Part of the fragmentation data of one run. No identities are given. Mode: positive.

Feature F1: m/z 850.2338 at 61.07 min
top [>50%]: m/z 237.0248
high [15-50%]: m/z 237.9873 / 239.0258
mid [4-15%]: m/z 207.0634 / 311.0366 / 312.0755 / 313.1191 / 355.0560 / 356.1014 / 357.0027 / 371.0755 / 372.0952 / 373.1277 / 429.1542 / 431.0975 / 445.0961 / 446.1423 / 447.0847 / 461.1424 / 535.1263 / 708.6018 / 709.6453
low [<4%]: m/z 207.9973 / 209.0154 / 266.9714 / 340.9705 / 342.0486 / 343.0098 / 385.0651 / 386.2025 / 387.0923 / 430.0841 / 459.0921 / 460.2216 / 505.1428 / 790.6353

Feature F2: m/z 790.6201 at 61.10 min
top [>50%]: m/z 184.0092
high [15-50%]: m/z 184.9990
mid [4-15%]: m/z 186.0344 / 605.6318 / 649.7089 / 747.5736
low [<4%]: m/z 525.5475 / 731.7384

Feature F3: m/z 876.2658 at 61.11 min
top [>50%]: m/z 734.6814
high [15-50%]: m/z 735.7013 / 816.6610 / 817.6396
mid [4-15%]: m/z 184.1237 / 237.0504 / 478.4224 / 591.4708 / 690.6830 / 691.5775 / 733.7275 / 756.5326 / 757.5747 / 799.1639 / 815.6636 / 818.6724 / 857.7721 / 858.7566
low [<4%]: m/z 310.2762 / 311.1347 / 429.3419 / 538.5885 / 545.5126 / 575.6044 / 579.5000 / 592.3088 / 692.6190 / 752.8224 / 789.5947 / 794.7759 / 800.1702 / 812.7141 / 830.7815 / 840.7010 / 841.6718 / 859.5750

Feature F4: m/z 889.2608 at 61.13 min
top [>50%]: m/z 829.7155
high [15-50%]: m/z 184.1305 / 704.7572 / 807.9299 / 828.6398 / 830.7402 / 843.9275 / 844.9604 / 870.7711 / 871.7218
mid [4-15%]: m/z 405.3058 / 504.0097 / 506.5247 / 521.4910 / 592.5397 / 604.5452 / 605.4124 / 616.7836 / 629.7170 / 633.3529 / 700.7021 / 703.6389 / 705.7521 / 742.6750 / 781.6704 / 784.7522 / 801.7906 / 804.7483 / 810.0146 / 815.5181 / 825.8451 / 826.9064 / 827.8448 / 831.6742 / 859.0990 / 873.0612

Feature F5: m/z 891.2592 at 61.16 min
top [>50%]: m/z 183.9645
high [15-50%]: m/z 830.7871 / 833.8197 / 873.6886
mid [4-15%]: m/z 185.0881 / 323.1649 / 443.3601 / 591.5668 / 605.3647 / 607.4498 / 705.6567 / 706.6431 / 767.8959 / 771.7473 / 791.8521 / 803.6923 / 809.8232 / 827.8760 / 828.8524 / 831.7916 / 832.7622 / 872.8689
low [<4%]: m/z 526.3381 / 586.3550 / 611.4206 / 625.2056 / 643.7997 / 690.4843 / 755.7125 / 756.8073 / 784.6398 / 785.6260 / 806.6531 / 808.7455 / 835.6237 / 845.7678

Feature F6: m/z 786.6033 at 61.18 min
top [>50%]: m/z 184.0258
high [15-50%]: m/z 624.7721 / 726.5631 / 727.5409
mid [4-15%]: m/z 184.9956 / 602.6736 / 645.5609 / 725.6118 / 768.7582
low [<4%]: m/z 524.4591 / 601.5734 / 603.5737 / 767.7552

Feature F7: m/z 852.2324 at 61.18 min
top [>50%]: m/z 237.0790 / 239.0756
high [15-50%]: m/z 184.0730 / 238.0794
mid [4-15%]: m/z 240.0774 / 241.0725 / 357.0685
low [<4%]: m/z 163.0598 / 223.0649 / 300.9733 / 311.0977 / 312.0971 / 313.0923 / 347.9168 / 355.0706 / 393.3579 / 499.8252 / 598.0997 / 617.4266 / 668.6014 / 698.4758 / 719.3921 / 832.7267

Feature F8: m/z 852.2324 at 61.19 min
top [>50%]: m/z 237.0342 / 238.0081 / 239.0081
high [15-50%]: m/z 240.0880 / 793.7209
mid [4-15%]: m/z 184.0335 / 207.0119 / 209.0276 / 241.1365 / 311.1105 / 312.0869 / 313.0958 / 314.0633 / 343.0420 / 355.0904 / 356.0900 / 357.1219 / 371.0699 / 372.1683 / 373.0516 / 374.1358 / 387.1020 / 430.0960 / 431.0627 / 433.0241 / 445.2165 / 446.1738 / 447.1735 / 448.0441 / 449.1683 / 461.2484 / 536.1235 / 710.7222 / 711.7531 / 792.7904
low [<4%]: m/z 375.1154

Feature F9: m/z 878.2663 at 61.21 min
top [>50%]: m/z 237.0791
high [15-50%]: m/z 184.0728 / 311.0986
low [<4%]: m/z 133.1685 / 225.9573 / 235.0112 / 445.6664 / 450.0212

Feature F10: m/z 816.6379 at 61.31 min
top [>50%]: m/z 183.9976
high [15-50%]: m/z 185.0020
mid [4-15%]: m/z 185.9723 / 675.6072 / 756.6602 / 757.6973 / 773.5867 / 797.8838 / 798.8021
low [<4%]: m/z 631.6406 / 693.7301 / 758.6464 / 772.5171

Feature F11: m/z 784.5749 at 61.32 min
top [>50%]: m/z 146.9818 / 184.0732 / 601.5158
high [15-50%]: m/z 579.5336 / 725.5077 / 784.5823
mid [4-15%]: m/z 643.5968
low [<4%]: m/z 95.0857 / 97.1013 / 124.9998 / 185.0770 / 186.0779 / 207.9979 / 392.3232 / 393.3272 / 394.3398 / 441.2372 / 500.3135 / 577.5217 / 600.5510 / 724.5664

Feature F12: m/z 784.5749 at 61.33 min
top [>50%]: m/z 725.5883
high [15-50%]: m/z 643.6973
mid [4-15%]: m/z 184.0363 / 601.5776 / 724.8195 / 726.3583
low [<4%]: m/z 391.3126 / 392.3070 / 393.3331 / 483.4263 / 511.4542 / 579.5883 / 599.6002 / 600.6171 / 641.7172 / 642.6855 / 766.7117

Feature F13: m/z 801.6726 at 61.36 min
top [>50%]: m/z 183.9834 / 660.6421
high [15-50%]: m/z 184.9808 / 783.7268
mid [4-15%]: m/z 185.9760 / 659.5940 / 677.6245 / 741.6797 / 742.6493 / 757.6060 / 758.5828 / 782.7986
low [<4%]: m/z 414.2787 / 442.3335 / 661.5823 / 759.6448 / 784.6497

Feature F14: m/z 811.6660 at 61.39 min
top [>50%]: m/z 184.0123 / 751.5447 / 752.5593
high [15-50%]: m/z 627.5737 / 793.6903
mid [4-15%]: m/z 628.5798
low [<4%]: m/z 185.0646 / 626.6618 / 670.7051 / 753.4672 / 811.6759

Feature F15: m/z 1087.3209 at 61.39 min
top [>50%]: m/z 1039.3352 / 1053.4530
high [15-50%]: m/z 355.2036 / 429.1621 / 431.2494 / 503.2631 / 1038.4165
mid [4-15%]: m/z 281.1735 / 283.1927 / 341.0880 / 342.1081 / 342.9852 / 356.1467 / 357.2497 / 371.0762 / 373.1411 / 426.8674 / 430.1152 / 445.2990 / 447.2044 / 504.1923 / 505.2460 / 579.2195 / 594.7682 / 595.7186 / 747.6183 / 801.0985 / 920.0411 / 1011.7561 / 1032.1936 / 1040.1771 / 1055.8865 / 1058.9138 / 1069.9092 / 1070.5660 / 1071.3872

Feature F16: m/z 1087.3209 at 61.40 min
top [>50%]: m/z 1038.1589
high [15-50%]: m/z 355.0062 / 356.0856 / 429.0344 / 430.0833 / 503.0461 / 1052.4062
mid [4-15%]: m/z 281.0372 / 282.0161 / 341.0597 / 342.0752 / 371.1492 / 415.0607 / 445.1113 / 446.1412 / 504.2041 / 577.1283 / 578.1321 / 1036.8622
low [<4%]: m/z 251.9892 / 265.9983 / 266.9901 / 268.0354 / 372.1411 / 668.2209 / 748.6523 / 800.1774 / 816.2980 / 964.6322 / 998.9794 / 1021.9150 / 1022.5219 / 1023.9790 / 1039.0619 / 1042.1987 / 1069.0956

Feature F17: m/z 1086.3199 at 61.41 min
top [>50%]: m/z 355.0382 / 1037.1849
high [15-50%]: m/z 281.0742 / 429.1409 / 503.2168 / 1051.2927
mid [4-15%]: m/z 266.9393 / 341.0044 / 371.1288 / 445.1097 / 519.2305 / 577.1171 / 1035.6357
low [<4%]: m/z 248.9736 / 281.9335 / 297.0178 / 324.9524 / 326.9835 / 339.2131 / 355.9924 / 414.9964 / 459.2809 / 462.2914 / 504.0869 / 724.9144 / 747.6703 / 756.6989 / 798.9735 / 815.4370 / 1021.0153 / 1025.8694 / 1027.1947 / 1038.0354 / 1049.8921 / 1068.0403 / 1068.9371

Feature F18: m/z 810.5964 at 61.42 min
top [>50%]: m/z 751.5708
high [15-50%]: m/z 627.5850 / 750.8666
mid [4-15%]: m/z 183.9764
low [<4%]: m/z 605.6226 / 625.5646 / 669.6436 / 752.6252

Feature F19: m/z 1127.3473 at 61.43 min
top [>50%]: m/z 308.2019 / 364.1197 / 837.0284 / 899.7375 / 900.6642 / 953.1951 / 1068.5352 / 1070.1843 / 1109.5146 / 1110.1680 / 1110.9904
high [15-50%]: m/z 266.9438 / 268.0711 / 281.0719 / 288.1735 / 335.1501 / 365.1722 / 429.1169 / 523.2203 / 564.1937 / 580.9149 / 582.3723 / 599.7190 / 655.4473 / 672.5123 / 715.0605 / 769.9834 / 791.5559 / 818.8499 / 823.6908 / 911.9873 / 944.8237 / 993.8976 / 1013.8417 / 1046.9827 / 1065.4714

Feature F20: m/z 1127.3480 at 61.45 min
top [>50%]: m/z 308.1884 / 1110.0278
high [15-50%]: m/z 367.0174 / 442.3432 / 470.1164 / 498.2922 / 515.1165 / 551.4637 / 595.7166 / 601.6198 / 623.2766 / 682.2042 / 735.5471 / 782.1494 / 834.6433 / 835.6984 / 838.8757 / 867.6564 / 881.0308 / 886.3810 / 888.6636 / 896.9005 / 913.1593 / 997.4266 / 1000.8225 / 1108.9080
mid [4-15%]: m/z 391.4172 / 517.1575 / 559.4119 / 743.4976 / 865.7649 / 935.1016 / 991.8475 / 1065.1090 / 1068.0770 / 1081.9374

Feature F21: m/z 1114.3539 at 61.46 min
top [>50%]: m/z 281.0169 / 341.0250 / 355.1041 / 356.0276 / 429.1569 / 503.1366 / 1038.1774 / 1052.2181
high [15-50%]: m/z 266.9210 / 282.0323 / 342.2185 / 371.1098 / 430.1280 / 445.0545 / 504.2113 / 577.0758
mid [4-15%]: m/z 250.9592 / 251.9826 / 268.0747 / 295.1681 / 298.9381 / 326.1958 / 372.0432 / 415.3400 / 519.2902 / 578.1333 / 580.5163 / 643.4507 / 799.4652 / 800.2428 / 815.3812 / 956.6045 / 1057.1169 / 1069.6586 / 1071.6307 / 1097.9773

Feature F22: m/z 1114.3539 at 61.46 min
top [>50%]: m/z 355.0644 / 429.0750
high [15-50%]: m/z 281.0316 / 341.0771 / 371.1188 / 445.2025 / 503.1526 / 1037.2388 / 1051.4093
mid [4-15%]: m/z 250.9065 / 265.1057 / 266.8985 / 325.0374 / 355.6728 / 415.1001 / 577.2759 / 815.1931 / 1021.1447 / 1036.0793 / 1050.5959 / 1068.6945 / 1096.3241
low [<4%]: m/z 249.0568 / 270.8553 / 327.0700 / 369.2607 / 519.2719 / 593.2700 / 610.8386 / 681.6161 / 741.1071 / 828.9789 / 921.0208 / 956.6698 / 1069.7704 / 1097.0121

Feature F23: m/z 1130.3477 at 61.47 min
top [>50%]: m/z 373.1797 / 755.8512 / 761.5762 / 790.6000 / 810.8993 / 910.0194 / 1024.5811
high [15-50%]: m/z 371.2443 / 589.6611 / 853.0427 / 856.8409 / 868.7109 / 896.0941 / 897.9211 / 1046.0265 / 1070.2056

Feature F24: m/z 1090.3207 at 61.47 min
top [>50%]: m/z 1041.2261
high [15-50%]: m/z 356.1722 / 356.9888 / 431.0724 / 1040.4657 / 1055.2961
mid [4-15%]: m/z 266.9320 / 267.9976 / 268.9499 / 281.0991 / 282.0624 / 355.1006 / 358.2160 / 359.1754 / 371.2522 / 374.4568 / 415.1743 / 429.0695 / 430.1482 / 432.1522 / 444.9976 / 503.2630 / 505.1178 / 506.2091 / 507.0186 / 1002.2974 / 1025.2534 / 1030.0997
low [<4%]: m/z 283.0840 / 342.0065 / 433.0470 / 504.1140 / 607.6423 / 783.7074 / 1060.9454 / 1072.6313

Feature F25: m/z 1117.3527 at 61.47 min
top [>50%]: m/z 355.1000 / 356.0342 / 357.1617 / 430.0806 / 504.1809 / 1040.3323 / 1054.4404
high [15-50%]: m/z 281.0451 / 281.9591 / 283.0962 / 340.9753 / 342.0535 / 358.2908 / 371.2111 / 373.1281 / 429.1783 / 431.1567 / 445.2583 / 505.0534 / 506.1418 / 578.3216 / 579.1294 / 1039.1429
mid [4-15%]: m/z 284.0625 / 325.0832 / 344.1038 / 446.1309 / 448.0799 / 474.4388 / 503.0132 / 520.5670 / 654.1161 / 677.6425 / 741.2461 / 1053.0747 / 1082.2490

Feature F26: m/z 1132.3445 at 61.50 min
top [>50%]: m/z 267.9852 / 349.1892 / 515.3954 / 650.5729 / 699.2732 / 797.7102 / 808.7416 / 812.9749 / 818.5853 / 829.7301 / 873.6251 / 901.7224 / 1073.1492 / 1087.4901 / 1097.4750 / 1114.1627
high [15-50%]: m/z 282.2846 / 563.1339 / 565.3168 / 617.5543 / 628.7939 / 635.7218 / 641.1656 / 659.5065 / 698.5751 / 783.9780 / 793.7308 / 812.3188 / 835.9376 / 861.2054 / 938.8397 / 948.0825 / 970.9052 / 1037.4120 / 1045.3223 / 1069.2036

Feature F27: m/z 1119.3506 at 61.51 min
top [>50%]: m/z 355.2178 / 356.1310 / 357.1435 / 358.1079 / 506.2198 / 614.8572 / 632.7429 / 1042.2469 / 1056.2520
high [15-50%]: m/z 251.0449 / 265.0208 / 267.1690 / 281.1036 / 283.1270 / 285.9543 / 359.1399 / 429.2150 / 430.2349 / 431.1588 / 432.2518 / 433.1607 / 448.1227 / 503.1376 / 504.2231 / 505.2685 / 507.1211 / 508.1442 / 579.2238 / 579.9937 / 615.7257 / 633.9371 / 956.9951 / 957.9037 / 1059.9983 / 1075.0111 / 1101.3956

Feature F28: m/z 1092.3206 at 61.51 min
top [>50%]: m/z 96.9444 / 134.8728 / 236.8546 / 249.9993 / 257.1380 / 268.9975 / 297.0017 / 333.7603 / 360.3161 / 407.2003 / 485.1880 / 492.1466 / 538.7626 / 607.5545 / 715.4828 / 720.3400 / 753.1241 / 781.8746 / 901.1458 / 1033.5568

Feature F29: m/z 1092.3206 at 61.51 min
top [>50%]: m/z 1092.3303
mid [4-15%]: m/z 1043.1912
low [<4%]: m/z 341.0167 / 355.1435 / 356.1463 / 357.1245 / 358.1322 / 505.2475 / 1041.9000 / 1057.2886 / 1074.4828

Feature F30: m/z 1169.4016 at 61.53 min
top [>50%]: m/z 587.5015 / 836.8188 / 1111.4590 / 1136.2051 / 1152.1681
high [15-50%]: m/z 282.1980 / 322.2541 / 363.9327 / 473.3406 / 541.3118 / 549.5214 / 572.5265 / 617.5590 / 713.5238 / 746.7731 / 768.3423 / 784.5477 / 796.9080 / 797.9242 / 810.6040 / 813.5656 / 835.8014 / 841.7822 / 844.6051 / 898.9437 / 899.7295 / 939.6478 / 954.1282 / 985.6040 / 1041.9103 / 1084.9497 / 1108.1918 / 1109.9742 / 1134.2406 / 1152.8904 / 1153.5809

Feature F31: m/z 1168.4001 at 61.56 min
top [>50%]: m/z 835.9222 / 1151.1522 / 1152.0959
high [15-50%]: m/z 294.1445 / 513.4973 / 586.4423 / 599.5388 / 622.3000 / 672.8958 / 687.1865 / 690.5217 / 697.8774 / 706.5817 / 748.8789 / 800.8605 / 836.9448 / 853.0375 / 856.0697 / 866.9568 / 880.0814 / 885.2115 / 1002.7809 / 1013.9843 / 1028.0483 / 1071.6919 / 1096.0844 / 1107.5472 / 1110.0321 / 1110.8015 / 1137.0093 / 1153.0010
mid [4-15%]: m/z 527.4247 / 541.6133 / 606.3939 / 607.4570 / 780.0220

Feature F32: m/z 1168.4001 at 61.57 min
top [>50%]: m/z 1150.0284
high [15-50%]: m/z 341.3172 / 488.6626 / 508.5293 / 560.5454 / 593.4496 / 756.6302 / 900.3960 / 911.8220 / 959.1030 / 963.8380 / 1055.4971 / 1073.6638 / 1108.0151 / 1109.0747 / 1124.0635 / 1133.1443 / 1137.0900 / 1150.9390
mid [4-15%]: m/z 371.2401 / 514.3864 / 737.7213 / 783.9598 / 812.6783 / 868.8091 / 872.4720 / 894.7118 / 921.9008 / 940.0957 / 955.5635 / 992.7399 / 1006.6038 / 1063.0798 / 1069.4264 / 1083.5358 / 1109.8302

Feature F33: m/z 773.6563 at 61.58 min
top [>50%]: m/z 184.0379
mid [4-15%]: m/z 632.6669 / 755.7158 / 773.6570
low [<4%]: m/z 184.9872 / 649.5299 / 714.6644 / 730.6725 / 731.6656 / 754.9539

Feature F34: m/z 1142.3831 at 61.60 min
top [>50%]: m/z 1125.3550
high [15-50%]: m/z 430.1871 / 835.6710 / 836.7983 / 845.6993 / 869.7175 / 1012.9783 / 1062.0636 / 1080.2257 / 1083.3623 / 1099.2111 / 1100.1346 / 1111.1025 / 1126.2340
mid [4-15%]: m/z 460.4429 / 461.3247 / 542.2712 / 558.5269 / 559.5462 / 656.6519 / 723.2888 / 787.2065 / 806.6556 / 814.5662 / 849.8024 / 877.8782 / 885.9041 / 896.7875 / 911.0585 / 938.9678 / 978.4797 / 985.1467 / 1085.1034 / 1085.7498 / 1107.0437 / 1108.1044

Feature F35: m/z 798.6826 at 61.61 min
top [>50%]: m/z 184.0209 / 657.6462 / 780.7463
high [15-50%]: m/z 739.5896 / 755.6910
mid [4-15%]: m/z 615.7249 / 618.7963 / 636.6918 / 656.7665 / 738.7275 / 740.7000 / 781.8007
low [<4%]: m/z 184.9674 / 456.4534 / 510.5458 / 580.4743 / 613.7395 / 655.6301 / 658.7118 / 675.6885 / 699.8663 / 737.3853 / 753.7389 / 756.7130 / 763.7220 / 765.8142 / 782.6519

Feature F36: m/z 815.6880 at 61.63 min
top [>50%]: m/z 184.0432
high [15-50%]: m/z 185.0307 / 797.7826
mid [4-15%]: m/z 185.9788 / 796.8804

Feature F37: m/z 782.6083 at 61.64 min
top [>50%]: m/z 641.5927
high [15-50%]: m/z 391.3183 / 392.2858 / 723.5311 / 764.6422
mid [4-15%]: m/z 183.9772 / 264.1991 / 265.2053 / 364.2386 / 390.2711 / 393.2788 / 419.3470 / 420.3149 / 421.3042 / 601.6595 / 602.6504 / 722.6346
low [<4%]: m/z 294.2376 / 362.3040 / 363.2983 / 388.2385 / 389.2713 / 394.2496 / 422.3044 / 446.2662 / 599.5470 / 600.6639 / 603.7638 / 619.6752 / 620.6405 / 642.2682 / 738.6488 / 739.6553

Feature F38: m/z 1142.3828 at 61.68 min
top [>50%]: m/z 835.6982 / 1083.0999 / 1097.9707 / 1123.9376 / 1124.9954
high [15-50%]: m/z 457.3676 / 499.4046 / 513.1909 / 530.2878 / 556.4574 / 628.3621 / 642.6409 / 659.7051 / 661.5082 / 797.8278 / 809.7662 / 836.7192 / 837.9838 / 839.8264 / 861.2771 / 909.7091 / 958.9559 / 968.7886 / 977.9445 / 997.1008 / 1053.7634 / 1062.1107 / 1065.6237 / 1067.9036 / 1068.9727 / 1079.7712 / 1082.2437 / 1084.0748 / 1096.1620 / 1097.1573 / 1109.9093

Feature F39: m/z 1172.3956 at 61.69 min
top [>50%]: m/z 808.7230 / 831.9426 / 886.7195 / 1111.7992 / 1114.0374 / 1153.8038 / 1154.8042
high [15-50%]: m/z 430.3635 / 544.3486 / 548.5823 / 578.3929 / 600.5350 / 605.5831 / 621.5193 / 654.6001 / 694.5479 / 699.1897 / 771.2623 / 836.0236 / 847.1233 / 863.1027 / 888.7618 / 918.3726 / 927.1812 / 939.9417 / 942.0219 / 984.0298 / 1014.9663 / 1049.9468 / 1054.2917 / 1081.0647 / 1082.6957 / 1108.9880 / 1113.0996 / 1136.0991 / 1136.8273

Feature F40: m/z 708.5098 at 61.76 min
top [>50%]: m/z 495.2654 / 551.3275 / 607.3903
high [15-50%]: m/z 184.0731
mid [4-15%]: m/z 185.0767 / 439.2025 / 663.4526
low [<4%]: m/z 186.0777

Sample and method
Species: Mus musculus
Acquired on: LTQ Orbitrap Velos Pro
Preparation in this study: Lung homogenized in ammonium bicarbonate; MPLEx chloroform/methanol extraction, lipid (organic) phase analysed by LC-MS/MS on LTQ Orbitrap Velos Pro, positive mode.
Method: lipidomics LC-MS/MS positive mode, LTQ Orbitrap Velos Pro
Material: lung
Time: 1 days
Treatment: mock inoculation (PBS)
Data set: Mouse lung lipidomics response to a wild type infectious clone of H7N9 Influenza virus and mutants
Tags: omics, lipidomics, H7N9
